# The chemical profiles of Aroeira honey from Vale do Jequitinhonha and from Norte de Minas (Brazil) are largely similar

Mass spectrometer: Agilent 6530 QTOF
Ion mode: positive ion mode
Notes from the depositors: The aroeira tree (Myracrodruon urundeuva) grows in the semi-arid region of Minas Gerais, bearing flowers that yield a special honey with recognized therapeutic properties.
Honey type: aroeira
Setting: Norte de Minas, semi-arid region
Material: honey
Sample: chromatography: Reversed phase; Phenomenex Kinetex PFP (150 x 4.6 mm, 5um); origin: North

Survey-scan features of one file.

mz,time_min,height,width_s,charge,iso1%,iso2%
120.954,10.86,1.1e3,9,-,-,-
446.796,10.86,1.1e3,85,-,-,-
133.060,10.86,1.0e3,5,-,-,-
267.113,10.86,2.6e3,26,-,-,-
333.154,10.86,2.5e3,2,-,-,-
393.296,10.86,2.3e3,50,-,-,-
345.153,10.86,1.9e3,8,-,-,-
123.115,10.86,1.2e3,7,-,-,-
329.172,10.88,2.8e3,11,-,-,-
129.102,10.88,1.7e3,12,-,-,-
303.146,10.88,1.6e3,6,-,-,-
217.045,10.88,1.5e3,8,-,-,-
282.124,10.88,1.4e3,3,-,-,-
257.069,10.88,1.3e3,7,-,-,-
275.137,10.88,1.2e3,5,-,-,-
137.962,10.88,1.1e3,5,-,-,-
363.111,10.88,1.0e3,4,-,-,-
365.116,10.89,3.6e3,3,-,-,-
118.086,10.89,2.9e3,116,-,-,-
241.105,10.89,1.6e3,6,-,-,-
265.103,10.89,1.6e3,8,-,-,-
217.047,10.89,1.6e3,18,-,-,-
261.039,10.89,1.1e3,4,-,-,-
352.211,10.90,2.1e3,4,-,-,-
325.212,10.90,1.2e3,5,-,-,-
439.186,10.91,2.6e3,5,-,-,-
175.005,10.91,1.6e3,6,-,-,-
195.099,10.91,1.5e3,7,-,-,-
217.103,10.91,1.2e3,3,-,-,-
153.137,10.91,1.1e3,6,-,-,-
253.102,10.91,2.1e3,5,-,-,-
372.216,10.91,1.3e3,7,-,-,-
204.978,10.91,1.1e3,10,-,-,-
111.009,10.91,1.1e3,8,-,-,-
427.098,10.92,3.2e3,18,-,-,-
139.110,10.92,1.5e3,7,-,-,-
409.088,10.92,1.5e3,16,-,-,-
111.044,10.92,1.4e3,33,-,-,-
477.821,10.92,9.9e2,18,-,-,-
504.299,10.93,1.3e3,4,-,-,-
399.144,10.93,1.3e3,14,-,-,-
131.084,10.93,1.3e3,9,-,-,-
122.125,10.93,1.0e3,4,-,-,-
347.203,10.94,3.1e3,14,1,19,-
315.155,10.94,2.5e3,18,-,-,-
369.150,10.94,2.3e3,6,-,-,-
279.158,10.94,1.7e3,16,-,-,-
269.067,10.94,1.2e3,5,-,-,-
350.105,10.94,1.1e3,4,-,-,-
330.173,10.94,1.1e3,16,-,-,-
333.152,10.95,2.8e3,5,-,-,-
167.106,10.95,1.9e3,9,-,-,-
318.162,10.95,1.9e3,5,-,-,-
449.790,10.95,1.3e3,21,-,-,-
401.174,10.95,1.3e3,10,-,-,-
284.123,10.95,1.3e3,4,-,-,-
311.141,10.95,1.1e3,6,-,-,-
204.102,10.95,1.0e3,5,-,-,-
244.123,10.95,9.9e2,5,-,-,-
327.144,10.96,2.4e3,5,1,27,-
344.135,10.96,1.6e3,5,-,-,-
282.111,10.96,1.5e3,3,-,-,-
353.300,10.96,1.5e3,12,-,-,-
363.115,10.96,1.3e3,5,-,-,-
112.991,10.96,1.2e3,5,-,-,-
401.179,10.96,1.0e3,6,-,-,-
221.047,10.96,1.0e3,4,-,-,-
325.103,10.96,3.4e3,4,1,22,-
365.101,10.96,2.2e3,4,-,-,-
376.084,10.96,1.6e3,3,-,-,-
233.117,10.96,1.3e3,5,-,-,-
360.177,10.96,1.1e3,4,-,-,-
193.048,10.96,1.0e3,17,-,-,-
326.149,10.97,1.9e3,6,-,-,-
353.156,10.97,1.9e3,4,-,-,-
389.151,10.97,1.5e3,4,-,-,-
149.094,10.97,1.4e3,19,-,-,-
205.083,10.97,1.4e3,4,-,-,-
360.115,10.97,1.2e3,4,-,-,-
167.069,10.97,1.0e3,11,-,-,-
161.095,10.97,9.8e2,7,-,-,-
121.063,10.98,3.4e3,11,-,-,-
241.067,10.98,1.5e3,4,-,-,-
150.126,10.98,1.4e3,32,-,-,-
179.105,10.98,1.2e3,4,-,-,-
163.074,10.98,1.2e3,7,-,-,-
127.035,10.98,1.2e3,14,-,-,-
317.116,10.98,1.0e3,5,-,-,-
371.166,10.99,3.4e3,9,1,24,-
203.107,10.99,1.4e3,8,-,-,-
147.079,10.99,1.3e3,24,-,-,-
348.085,10.99,1.2e3,28,-,-,-
373.180,10.99,1.2e3,9,-,-,-
325.157,10.99,1.1e3,4,-,-,-
180.145,10.99,1.0e3,16,-,-,-
268.065,10.99,1.0e3,23,-,-,-
122.128,10.99,1.0e3,4,-,-,-
177.090,10.99,9.9e2,10,-,-,-
187.085,11.00,2.4e3,4,-,-,-
943.993,11.00,2.1e3,9,-,-,-
453.340,11.00,1.1e3,4,-,-,-
197.115,11.00,1.0e3,4,-,-,-
227.108,11.00,9.8e2,4,-,-,-
321.130,11.01,3.2e3,5,-,-,-
256.105,11.01,1.8e3,5,-,-,-
297.239,11.02,2.4e3,24,-,-,-
129.101,11.02,1.7e3,10,-,-,-
141.957,11.02,1.1e3,39,-,-,-
120.044,11.02,1.1e3,9,-,-,-
347.083,11.02,4.2e3,49,-,-,-
923.014,11.02,3.9e3,23,1,14,-
247.129,11.02,3.5e3,5,-,-,-
121.028,11.02,2.6e3,20,-,-,-
144.044,11.02,1.8e3,13,-,-,-
109.068,11.02,1.6e3,10,-,-,-
189.125,11.02,1.2e3,6,-,-,-
188.072,11.02,1.1e3,5,-,-,-
207.135,11.02,1.1e3,3,-,-,-
147.115,11.02,1.0e3,5,-,-,-
365.106,11.03,1.9e3,3,-,-,-
281.136,11.03,1.7e3,9,-,-,-
275.117,11.03,1.4e3,9,-,-,-
239.088,11.03,1.4e3,6,-,-,-
273.218,11.03,1.1e3,8,-,-,-
308.086,11.03,1.1e3,6,-,-,-
408.152,11.04,1.4e3,5,-,-,-
102.127,11.05,2.5e3,31,-,-,-
327.134,11.05,1.3e3,2,-,-,-
376.126,11.05,1.2e3,4,-,-,-
185.071,11.05,1.2e3,4,-,-,-
227.116,11.06,2.2e3,4,-,-,-
209.110,11.06,1.8e3,6,-,-,-
167.030,11.06,1.0e3,5,-,-,-
323.139,11.07,3.5e3,4,-,-,-
344.145,11.07,2.5e3,7,-,-,-
217.102,11.07,1.2e3,6,-,-,-
352.093,11.07,1.1e3,5,-,-,-
261.132,11.07,1.1e3,3,-,-,-
397.139,11.07,4.1e3,5,1,29,-
245.091,11.07,2.8e3,3,-,-,-
344.149,11.07,2.4e3,10,-,-,-
305.156,11.07,1.1e3,8,-,-,-
345.153,11.08,3.0e3,6,-,-,-
398.140,11.08,1.5e3,4,-,-,-
307.111,11.08,1.4e3,5,-,-,-
347.164,11.08,1.4e3,10,-,-,-
289.127,11.08,1.2e3,17,-,-,-
401.114,11.08,1.2e3,6,-,-,-
363.110,11.08,1.1e3,13,-,-,-
365.112,11.09,3.1e3,6,-,-,-
484.174,11.09,9.9e2,11,-,-,-
387.096,11.10,2.7e3,4,-,-,-
228.064,11.10,2.5e3,4,-,-,-
274.175,11.10,1.3e3,4,-,-,-
347.199,11.10,1.1e3,9,-,-,-
351.133,11.11,2.4e3,8,1,24,-
221.088,11.11,1.9e3,5,-,-,-
179.142,11.11,1.7e3,17,-,-,-
369.063,11.11,1.3e3,11,-,-,-
375.191,11.11,1.1e3,6,-,-,-
175.084,11.11,1.0e3,4,-,-,-
203.081,11.12,2.5e3,4,-,-,-
285.129,11.12,2.3e3,4,-,-,-
201.080,11.12,1.8e3,6,-,-,-
391.126,11.12,1.7e3,4,-,-,-
116.930,11.12,1.3e3,17,-,-,-
130.065,11.12,1.2e3,16,-,-,-
366.117,11.12,1.0e3,4,-,-,-
305.099,11.12,1.0e3,4,-,-,-
247.086,11.13,2.0e3,10,-,-,-
309.130,11.13,1.5e3,8,-,-,-
221.118,11.13,1.1e3,3,-,-,-
388.169,11.13,1.1e3,3,-,-,-
407.126,11.13,1.1e3,5,-,-,-
333.158,11.14,2.3e3,2,-,-,-
162.055,11.14,1.5e3,5,-,-,-
201.125,11.14,1.4e3,4,-,-,-
298.140,11.14,1.1e3,3,-,-,-
132.101,11.14,1.0e3,8,-,-,-
108.078,11.15,3.4e3,71,-,-,-
420.200,11.15,1.9e3,7,-,-,-
158.059,11.15,1.6e3,10,-,-,-
340.178,11.16,3.2e3,3,-,-,-
415.129,11.16,2.3e3,3,1,41,-
120.043,11.16,1.9e3,5,-,-,-
287.143,11.16,1.6e3,14,-,-,-
401.177,11.16,1.5e3,6,-,-,-
109.028,11.16,1.5e3,6,-,-,-
308.092,11.16,1.3e3,4,-,-,-
164.103,11.16,1.1e3,4,-,-,-
477.821,11.16,1.0e3,11,-,-,-
268.064,11.16,1.0e3,14,-,-,-
118.918,11.17,2.5e3,23,-,-,-
657.365,11.17,2.3e3,5,-,-,-
321.127,11.17,2.3e3,4,-,-,-
148.039,11.17,1.9e3,3,-,-,-
287.147,11.17,1.9e3,13,-,-,-
311.138,11.17,1.3e3,7,-,-,-
444.243,11.17,1.3e3,4,-,-,-
127.038,11.17,1.3e3,5,-,-,-
133.061,11.17,1.2e3,13,-,-,-
337.172,11.17,1.2e3,5,-,-,-
348.163,11.17,1.2e3,4,-,-,-
402.184,11.17,1.1e3,3,-,-,-
548.327,11.17,1.1e3,3,-,-,-
399.153,11.17,1.0e3,7,-,-,-
291.118,11.17,1.0e3,5,-,-,-
123.115,11.18,3.0e3,7,-,-,-
331.173,11.18,1.9e3,6,-,-,-
274.170,11.18,1.9e3,11,-,-,-
114.091,11.18,1.4e3,52,-,-,-
169.124,11.18,1.4e3,5,-,-,-
151.110,11.18,3.5e3,6,-,-,-
241.943,11.18,2.4e3,12,-,-,-
126.966,11.18,1.3e3,25,-,-,-
517.226,11.18,1.1e3,4,-,-,-
127.071,11.18,1.1e3,9,-,-,-
483.176,11.19,3.7e3,6,1,34,-
459.162,11.19,2.4e3,5,-,-,-
248.092,11.19,1.9e3,5,-,-,-
201.122,11.19,1.8e3,19,-,-,-
169.121,11.19,1.7e3,5,-,-,-
350.099,11.19,1.6e3,26,-,-,-
285.131,11.19,1.4e3,3,-,-,-
153.090,11.19,1.4e3,6,-,-,-
335.141,11.19,1.2e3,4,-,-,-
160.074,11.19,1.2e3,8,-,-,-
229.144,11.19,1.1e3,8,-,-,-
309.123,11.19,1.0e3,10,-,-,-
251.088,11.20,2.7e3,4,-,-,-
445.176,11.20,2.0e3,6,-,-,-
347.169,11.20,1.8e3,5,-,-,-
371.128,11.20,1.5e3,6,-,-,-
317.115,11.20,1.2e3,5,-,-,-
109.075,11.20,1.2e3,7,-,-,-
105.033,11.20,1.2e3,20,-,-,-
229.140,11.20,1.2e3,12,-,-,-
160.990,11.21,3.4e3,4,-,-,-
289.130,11.21,1.2e3,4,-,-,-
261.127,11.21,1.2e3,4,-,-,-
352.098,11.21,1.1e3,14,-,-,-
244.132,11.21,1.0e3,5,-,-,-
265.099,11.21,1.0e3,7,-,-,-
312.120,11.22,3.4e3,4,-,-,-
182.190,11.22,1.6e3,7,-,-,-
109.064,11.22,1.6e3,8,-,-,-
348.125,11.22,1.4e3,5,-,-,-
139.110,11.22,1.2e3,4,-,-,-
307.110,11.22,1.1e3,7,-,-,-
303.145,11.23,1.4e3,6,-,-,-
216.978,11.23,1.0e3,13,-,-,-
372.169,11.23,1.1e3,4,-,-,-
120.952,11.23,9.8e2,12,-,-,-
299.139,11.24,3.7e3,4,1,25,-
315.152,11.24,1.7e3,5,-,-,-
489.161,11.24,1.3e3,4,-,-,-
415.127,11.24,1.2e3,4,-,-,-
123.079,11.24,1.1e3,4,-,-,-
133.049,11.24,1.1e3,4,-,-,-
209.116,11.24,1.1e3,8,-,-,-
150.125,11.25,1.7e3,26,-,-,-
135.079,11.25,1.1e3,9,-,-,-
441.802,11.26,1.4e3,23,-,-,-
167.034,11.26,1.1e3,36,-,-,-
110.070,11.26,1.1e3,20,-,-,-
144.043,11.27,3.4e3,5,1,18,-
449.790,11.27,1.9e3,14,-,-,-
245.079,11.27,1.8e3,16,-,-,-
370.198,11.27,1.4e3,5,-,-,-
186.087,11.27,1.1e3,5,-,-,-
200.001,11.27,1.1e3,3,-,-,-
118.064,11.28,3.3e3,5,-,-,-
239.125,11.28,2.1e3,5,-,-,-
215.128,11.28,1.2e3,9,-,-,-
255.085,11.28,1.1e3,6,-,-,-
120.042,11.28,1.1e3,5,-,-,-
365.107,11.29,1.4e3,5,-,-,-
144.099,11.29,1.2e3,6,-,-,-
253.104,11.29,1.9e3,7,-,-,-
136.112,11.29,1.7e3,18,-,-,-
348.123,11.29,1.2e3,3,-,-,-
397.151,11.30,1.1e3,10,-,-,-
352.095,11.30,1.1e3,4,-,-,-
162.110,11.30,1.0e3,18,-,-,-
232.134,11.31,2.3e3,6,-,-,-
135.116,11.31,1.9e3,7,-,-,-
211.063,11.31,1.9e3,12,-,-,-
308.091,11.31,1.3e3,6,-,-,-
287.145,11.31,1.2e3,4,-,-,-
165.054,11.31,1.1e3,5,-,-,-
211.129,11.32,2.3e3,5,-,-,-
273.098,11.32,2.0e3,5,-,-,-
153.129,11.32,1.7e3,4,-,-,-
227.128,11.32,1.4e3,7,-,-,-
254.078,11.32,1.3e3,5,-,-,-
267.118,11.33,3.2e3,7,-,-,-
353.301,11.33,1.2e3,47,-,-,-
141.090,11.34,1.5e3,5,-,-,-
217.104,11.34,1.4e3,18,-,-,-
121.097,11.34,1.4e3,8,-,-,-
198.125,11.34,1.3e3,26,-,-,-
127.073,11.34,1.3e3,6,-,-,-
350.105,11.34,1.2e3,6,-,-,-
129.100,11.34,1.8e3,14,-,-,-
265.022,11.34,1.3e3,15,-,-,-
373.179,11.34,1.3e3,12,-,-,-
261.131,11.34,1.3e3,7,-,-,-
289.127,11.34,1.3e3,5,-,-,-
281.042,11.34,1.1e3,6,-,-,-
271.151,11.35,2.2e3,5,-,-,-
299.107,11.35,1.5e3,7,-,-,-
100.932,11.35,1.4e3,7,-,-,-
105.032,11.35,1.1e3,7,-,-,-
362.190,11.36,3.3e3,4,-,-,-
297.239,11.36,1.6e3,10,-,-,-
144.079,11.36,1.2e3,5,-,-,-
311.146,11.36,1.2e3,6,-,-,-
110.069,11.36,1.1e3,17,-,-,-
388.195,11.36,9.8e2,3,-,-,-
701.394,11.37,2.0e3,4,-,-,-
161.094,11.37,1.5e3,4,-,-,-
347.168,11.37,1.4e3,5,-,-,-
370.171,11.37,1.2e3,3,-,-,-
489.165,11.37,1.1e3,6,-,-,-
339.111,11.38,1.5e3,4,-,-,-
111.043,11.38,1.4e3,18,-,-,-
111.090,11.38,1.2e3,19,-,-,-
417.202,11.38,1.1e3,16,-,-,-
368.067,11.38,1.1e3,11,-,-,-
248.074,11.39,4.6e3,5,-,-,-
217.036,11.39,2.6e3,6,-,-,-
367.141,11.39,2.5e3,6,-,-,-
123.074,11.39,1.6e3,5,-,-,-
348.125,11.39,1.4e3,6,-,-,-
421.204,11.39,1.3e3,11,-,-,-
250.071,11.39,1.3e3,4,-,-,-
167.034,11.39,1.2e3,7,-,-,-
233.072,11.39,1.2e3,5,-,-,-
239.124,11.39,1.0e3,5,-,-,-
210.967,11.40,3.2e3,5,-,-,-
420.200,11.40,2.4e3,6,-,-,-
271.087,11.40,2.0e3,4,-,-,-
252.058,11.40,1.7e3,4,-,-,-
161.027,11.40,1.6e3,4,-,-,-
223.026,11.40,1.5e3,3,-,-,-
240.992,11.40,1.4e3,5,-,-,-
222.020,11.40,1.3e3,4,-,-,-
271.114,11.40,1.2e3,5,-,-,-
311.080,11.40,1.2e3,4,-,-,-
132.995,11.40,1.2e3,4,-,-,-
361.145,11.40,1.1e3,11,-,-,-
305.098,11.40,9.9e2,6,-,-,-
193.015,11.40,3.9e3,4,-,-,-
559.116,11.40,3.7e3,3,1,51,-
377.084,11.40,3.7e3,4,-,-,-
597.308,11.40,3.4e3,4,1,40,-
220.025,11.40,3.2e3,5,-,-,-
217.033,11.40,2.9e3,5,-,-,-
160.989,11.40,2.7e3,5,-,-,-
575.089,11.40,2.7e3,4,-,-,-
163.005,11.40,2.1e3,5,-,-,-
521.165,11.40,2.1e3,4,-,-,-
388.056,11.40,2.0e3,3,-,-,-
315.154,11.40,1.9e3,12,-,-,-
357.135,11.40,1.8e3,5,-,-,-
398.117,11.40,1.8e3,3,-,-,-
393.183,11.40,1.8e3,4,-,-,-
245.074,11.40,1.7e3,7,-,-,-
287.015,11.40,1.6e3,5,-,-,-
337.093,11.40,1.5e3,4,-,-,-
243.062,11.40,1.3e3,3,-,-,-
451.017,11.40,1.3e3,4,-,-,-
124.990,11.40,1.0e3,28,-,-,-
106.040,11.40,1.0e3,4,-,-,-
353.088,11.40,9.9e2,4,-,-,-
551.148,11.40,9.8e2,3,-,-,-
387.051,11.41,4.5e3,5,-,-,-
225.014,11.41,4.1e3,5,-,-,-
108.055,11.41,3.7e3,5,-,-,-
264.053,11.41,3.3e3,6,-,-,-
439.053,11.41,3.1e3,3,1,39,-
178.997,11.41,3.0e3,5,-,-,-
385.079,11.41,3.0e3,6,-,-,-
427.098,11.41,2.7e3,6,-,-,-
107.047,11.41,2.2e3,6,-,-,-
375.072,11.41,2.2e3,3,1,28,-
209.004,11.41,2.1e3,4,-,-,-
575.157,11.41,2.1e3,3,-,-,-
221.063,11.41,1.9e3,4,-,-,-
369.097,11.41,1.7e3,4,-,-,-
186.043,11.41,1.6e3,3,-,-,-
180.992,11.41,1.5e3,4,-,-,-
320.113,11.41,1.4e3,5,-,-,-
194.994,11.41,1.4e3,5,-,-,-
523.158,11.41,1.4e3,3,-,-,-
209.112,11.41,1.4e3,4,-,-,-
147.981,11.41,1.3e3,6,-,-,-
324.973,11.41,1.3e3,3,-,-,-
273.001,11.41,1.2e3,5,-,-,-
408.153,11.41,1.1e3,3,-,-,-
